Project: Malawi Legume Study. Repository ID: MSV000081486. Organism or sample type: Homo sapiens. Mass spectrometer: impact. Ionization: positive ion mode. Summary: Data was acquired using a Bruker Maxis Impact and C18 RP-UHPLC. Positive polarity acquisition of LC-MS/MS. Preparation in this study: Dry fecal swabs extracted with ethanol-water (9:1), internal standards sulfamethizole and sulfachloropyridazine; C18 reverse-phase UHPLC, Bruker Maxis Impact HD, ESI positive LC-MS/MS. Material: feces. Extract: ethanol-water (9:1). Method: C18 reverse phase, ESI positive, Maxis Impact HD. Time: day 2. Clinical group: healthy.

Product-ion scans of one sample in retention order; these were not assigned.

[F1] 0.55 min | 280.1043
280.103,7|262.073,12|216.067,8|168.064,5|152.051,5|151.058,4|150.059,100|135.029,4|134.034,5|133.031,18|130.049,13|104.052,22|102.057,5|84.047,19

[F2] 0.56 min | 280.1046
262.073,13|261.085,11|217.063,5|216.068,13|152.053,9|150.057,100|136.077,5|133.032,24|132.053,5|130.050,18|116.071,4|114.039,5|104.054,29|84.045,12

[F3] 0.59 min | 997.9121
921.081,8|879.417,7|777.698,7|768.369,7|726.811,7|657.632,8|643.370,7|406.916,7|386.292,7|366.140,23|272.138,7|222.111,7|204.085,100|138.055,17

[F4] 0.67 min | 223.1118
196.958,8|177.952,4|177.111,21|176.107,100|163.033,5|158.096,8|147.097,4|146.042,3|143.072,4|120.076,4|119.075,16|118.066,6|117.068,4|107.048,4

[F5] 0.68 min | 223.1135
223.115,9|216.980,3|177.107,14|176.105,100|176.077,12|174.061,3|161.115,6|159.945,3|159.098,6|158.095,20|143.018,3|133.085,3|121.079,3|119.074,7

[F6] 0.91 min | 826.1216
718.565,5|644.003,10|623.029,10|622.026,100|540.004,6|499.026,5|477.989,6|381.986,4|206.096,4|205.091,36|189.074,5|188.068,19|144.078,7|143.080,4

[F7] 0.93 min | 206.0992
189.073,15|188.069,100|170.058,6|159.091,7|147.065,3|146.059,30|144.080,9|143.071,4|142.064,3|132.082,5|118.066,7

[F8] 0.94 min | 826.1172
644.022,11|623.024,15|622.026,100|478.002,6|476.001,5|364.977,7|333.041,5|247.934,8|229.975,5|206.098,7|205.094,38|203.088,6|188.065,22|146.061,5

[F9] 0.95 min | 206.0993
189.073,11|188.070,100|170.058,5|159.091,8|147.062,3|146.059,41|144.080,11|143.072,3|132.080,7|118.065,11|117.060,2|115.054,2

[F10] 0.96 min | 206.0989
189.072,13|188.069,100|170.061,4|159.090,6|147.063,2|146.059,37|144.079,11|143.073,4|142.065,3|132.081,7|130.065,2|119.069,2|118.066,14|117.058,2

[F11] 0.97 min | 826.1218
644.000,6|623.034,5|622.030,100|621.961,6|567.081,5|541.001,4|540.006,6|476.005,7|413.998,6|269.936,5|207.061,5|205.097,28|189.072,4|188.066,15

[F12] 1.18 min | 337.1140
331.218,100|325.690,68|319.122,73|301.122,71|294.916,98|289.179,76|289.094,76|284.154,68|279.003,80|277.863,93|271.111,63|238.122,78|135.087,83|135.012,85

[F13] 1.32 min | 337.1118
331.210,64|330.098,45|315.227,100|292.833,36|270.850,57|263.107,43|254.933,36|251.098,38|197.040,39|194.849,36|189.004,34|151.064,39|128.900,38|121.103,34

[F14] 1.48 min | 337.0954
335.166,100|335.098,39|331.222,51|331.184,36|306.912,36|298.875,43|272.981,36|269.112,34|226.925,53|210.054,60|201.013,39|162.983,43|145.046,41|83.089,35

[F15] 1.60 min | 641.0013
640.998,100|542.948,44|508.059,35|505.118,35|496.650,46|494.461,46|475.991,39|410.399,46|371.221,50|359.204,39|326.045,35|316.070,47|280.947,53|139.037,39

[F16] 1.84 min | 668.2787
668.286,25|623.021,15|622.024,100|620.577,11|593.846,10|589.217,12|547.350,12|522.216,45|338.111,11|319.140,30|302.115,13|285.083,22|204.082,27|126.057,15

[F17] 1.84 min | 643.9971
559.018,80|527.068,88|510.169,73|491.727,75|471.415,100|458.107,85|443.024,70|412.290,82|395.457,82|388.849,100|337.103,80|306.943,78|302.361,82|148.059,80

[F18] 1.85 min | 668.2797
668.278,14|623.028,13|622.027,100|603.492,11|589.012,11|548.518,13|540.009,20|522.218,32|517.272,11|366.134,12|355.123,12|319.134,15|138.056,14|130.061,14

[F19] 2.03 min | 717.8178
704.364,27|571.301,10|461.233,17|367.140,25|366.136,100|230.111,16|205.086,12|204.086,68|186.075,17|169.132,15|168.066,44|144.064,18|139.054,13|138.053,61

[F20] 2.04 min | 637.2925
552.580,11|542.172,14|328.140,14|261.113,14|230.110,13|205.086,11|204.085,100|186.074,21|169.140,11|168.064,57|144.067,17|138.054,35|126.064,15|91.049,11

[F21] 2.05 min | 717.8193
704.372,19|622.030,8|367.142,11|366.140,100|261.120,12|230.112,10|226.115,10|205.086,8|204.084,64|186.076,27|168.065,65|139.055,9|138.055,75|126.054,18

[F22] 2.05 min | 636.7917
542.270,9|473.712,9|454.221,11|443.226,14|370.070,10|329.361,9|204.083,100|186.077,42|168.064,25|144.064,30|138.054,17|126.051,36|112.075,10|91.040,14

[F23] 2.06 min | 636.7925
590.303,9|571.289,9|509.842,9|431.655,7|360.192,10|205.086,7|204.086,100|197.132,9|186.074,21|169.129,7|168.062,9|144.066,9|138.053,27|126.054,22

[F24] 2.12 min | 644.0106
644.013,100|641.276,14|584.193,7|529.750,7|509.558,9|475.993,10|460.544,8|413.044,8|382.962,9|331.101,7|304.035,7|300.824,9|242.925,7|214.877,10

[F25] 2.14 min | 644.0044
641.015,82|629.675,63|602.015,100|511.455,55|472.516,55|407.975,61|362.974,57|339.396,94|339.033,53|307.131,55|225.025,73|204.050,69|138.055,53|97.031,67

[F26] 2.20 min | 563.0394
511.600,7|493.176,6|469.468,8|422.186,8|400.965,8|398.967,6|337.126,7|315.135,6|295.010,7|294.002,6|293.012,100|271.028,11|156.011,18|138.062,6

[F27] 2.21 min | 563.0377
555.881,4|459.955,4|363.013,6|345.011,5|326.988,6|311.202,4|311.015,13|299.998,4|295.009,8|294.018,25|293.011,100|273.029,5|271.025,15|156.014,8

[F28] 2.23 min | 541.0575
495.094,4|463.560,5|407.167,4|369.071,4|300.907,4|280.092,4|273.021,9|272.034,16|271.030,100|163.046,4|156.010,50|155.985,5|127.038,8|108.043,4

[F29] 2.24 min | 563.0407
532.483,10|406.023,9|344.999,11|311.022,10|299.088,8|295.013,9|294.009,10|293.011,100|292.967,8|273.030,9|211.016,8|156.010,16|85.102,8|80.949,8

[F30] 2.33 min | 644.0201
640.994,71|623.571,83|622.026,71|602.013,74|591.609,71|558.470,79|493.163,71|463.720,67|443.921,64|414.024,81|387.777,79|369.008,100|366.154,79|232.062,69

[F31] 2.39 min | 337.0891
332.974,62|331.231,60|330.935,55|314.923,55|294.915,100|288.048,74|286.780,60|283.216,79|265.059,57|248.071,57|224.988,66|193.072,70|136.017,55|111.053,72

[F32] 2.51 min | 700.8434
670.409,23|539.276,17|538.794,14|445.259,15|444.249,69|366.135,92|246.147,21|204.084,79|199.106,21|186.072,20|171.113,18|168.064,66|138.056,100|85.034,15

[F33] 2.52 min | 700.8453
700.847,10|670.412,24|644.004,10|445.246,9|444.241,31|367.139,14|366.139,100|246.144,8|204.087,64|199.107,16|186.074,29|181.096,10|168.063,50|138.055,62

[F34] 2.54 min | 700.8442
670.416,13|644.016,23|444.245,100|427.216,11|366.137,71|215.138,13|205.091,19|204.084,60|186.075,25|181.094,15|168.061,46|144.067,12|138.054,93|126.055,15

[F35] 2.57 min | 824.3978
771.464,36|751.872,17|751.377,17|545.290,47|512.198,52|366.138,76|312.185,13|234.105,15|204.086,100|186.073,20|181.093,14|169.072,15|168.066,47|138.055,88

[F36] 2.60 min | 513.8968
463.258,26|366.138,37|227.172,41|204.085,31|200.183,19|199.184,52|186.075,62|176.108,20|168.063,34|144.062,30|138.054,100|126.055,21|91.040,50|86.099,44

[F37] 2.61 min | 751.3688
751.369,8|670.850,10|670.338,7|546.299,8|545.293,33|367.142,15|366.138,100|205.089,6|204.085,57|199.108,9|186.074,13|168.063,30|138.054,46|126.054,10

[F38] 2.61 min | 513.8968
367.145,15|366.134,20|227.179,28|215.135,16|204.085,33|199.178,63|186.071,41|168.063,39|144.064,25|139.061,38|138.054,100|126.054,30|86.098,42|84.050,15

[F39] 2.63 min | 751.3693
751.374,12|670.840,13|545.292,27|426.238,8|367.145,21|366.138,100|204.086,75|199.106,11|186.073,28|181.094,9|171.112,8|168.063,30|138.055,63|126.056,15

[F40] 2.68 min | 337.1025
337.102,100|331.215,12|314.128,6|301.112,6|296.042,7|292.212,6|276.969,8|267.024,6|263.018,7|243.100,6|197.874,6|196.975,10|196.011,7|177.107,7

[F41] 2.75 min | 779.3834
610.501,13|569.219,14|545.297,31|366.142,100|294.167,14|204.084,46|204.063,15|199.104,15|186.071,19|168.064,18|168.052,13|142.124,36|138.055,53|126.059,21

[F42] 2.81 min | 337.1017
337.103,100|331.210,9|284.973,9|276.184,13|268.060,8|258.922,8|258.059,8|240.963,10|220.929,9|184.102,10|167.100,11|156.077,12|120.080,8|119.086,12

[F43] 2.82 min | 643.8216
562.800,28|556.374,27|481.787,14|367.139,22|366.137,100|366.094,22|330.202,39|204.085,51|199.105,24|186.073,22|168.066,48|144.063,22|138.054,51|126.053,17

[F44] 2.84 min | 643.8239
556.369,32|481.770,21|367.152,19|366.136,66|330.200,53|227.175,12|204.084,100|186.075,15|168.063,41|139.059,12|138.053,74|127.040,12|126.055,41|91.040,11

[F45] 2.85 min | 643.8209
641.001,17|556.367,28|481.768,15|366.136,100|332.207,21|330.205,69|205.089,33|204.080,38|199.104,20|186.074,39|169.065,28|168.063,64|144.065,37|138.056,91

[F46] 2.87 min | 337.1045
337.105,100|335.219,4|322.197,4|317.112,5|302.993,9|295.210,7|290.088,5|269.720,4|258.076,5|241.171,4|225.104,5|223.104,8|176.102,13|158.094,4

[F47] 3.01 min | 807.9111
646.359,9|645.853,10|545.299,32|470.761,9|367.140,14|366.135,100|227.171,13|205.085,22|204.087,42|186.074,10|171.111,10|168.064,44|138.056,57|126.050,14

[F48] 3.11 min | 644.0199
562.109,65|558.895,55|535.596,65|524.558,59|501.455,63|499.002,61|428.733,100|386.971,57|353.182,63|347.058,63|335.970,61|279.819,71|229.108,67|216.091,67

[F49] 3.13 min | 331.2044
331.208,100|329.214,10|329.198,10|299.988,9|293.771,10|288.955,8|272.090,8|269.040,7|246.948,8|227.972,10|154.004,9|149.059,20|135.074,8|114.090,8

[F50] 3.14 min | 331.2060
331.207,100|329.193,13|313.155,6|303.180,6|301.115,6|287.157,10|284.015,6|249.066,6|246.971,7|225.058,6|160.926,5|149.060,14|122.021,5|121.013,5

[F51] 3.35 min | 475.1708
475.170,52|432.517,6|430.448,6|417.015,6|406.926,7|392.398,6|300.142,17|299.137,100|296.167,9|271.138,16|257.120,9|239.116,10|210.079,6|136.013,7

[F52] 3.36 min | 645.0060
644.996,100|642.241,48|638.016,48|626.664,44|525.091,42|512.721,54|497.107,39|470.879,42|432.408,51|406.051,42|401.944,47|368.867,49|204.087,66|196.141,41

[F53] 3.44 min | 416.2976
416.300,100|414.719,9|396.195,10|394.676,11|368.061,10|352.967,10|296.187,10|280.998,9|238.172,8|236.147,8|200.969,8|163.105,9|81.074,9|78.026,8

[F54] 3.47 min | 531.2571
531.262,100|529.591,11|503.543,11|501.088,11|487.168,46|472.026,14|446.822,10|390.735,10|357.105,11|355.219,21|330.925,15|319.154,13|287.854,10|252.889,11

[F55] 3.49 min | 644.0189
644.011,100|642.387,8|640.993,13|624.017,10|602.008,10|556.552,8|516.494,12|490.455,8|472.083,9|304.085,10|256.152,11|217.910,8|186.075,8|138.060,8

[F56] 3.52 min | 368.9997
367.249,58|358.012,87|350.005,100|341.903,63|339.220,52|301.216,68|299.186,53|272.940,50|226.951,60|219.959,50|217.972,55|211.126,60|138.089,52|121.101,89

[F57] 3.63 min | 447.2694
447.269,100|407.020,8|404.825,8|365.880,8|331.124,8|329.236,8|313.184,9|293.216,11|249.108,8|239.180,8|212.135,9|174.140,10|152.044,8|141.020,9

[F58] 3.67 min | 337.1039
337.105,100|331.216,9|303.011,6|296.109,8|261.159,6|261.042,8|257.131,8|249.038,7|246.155,7|208.011,10|203.069,9|179.108,6|164.018,7|129.995,8

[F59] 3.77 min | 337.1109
328.162,73|298.684,100|258.016,70|254.139,73|253.018,67|213.015,82|211.141,70|197.010,77|181.124,67|174.094,88|162.114,82|149.134,65|144.104,85|133.092,75

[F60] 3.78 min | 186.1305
181.127,40|181.013,15|180.016,11|174.016,10|165.121,13|163.115,100|163.005,14|146.109,19|145.105,42|127.090,30|123.117,9|120.978,9|114.957,9|114.027,10
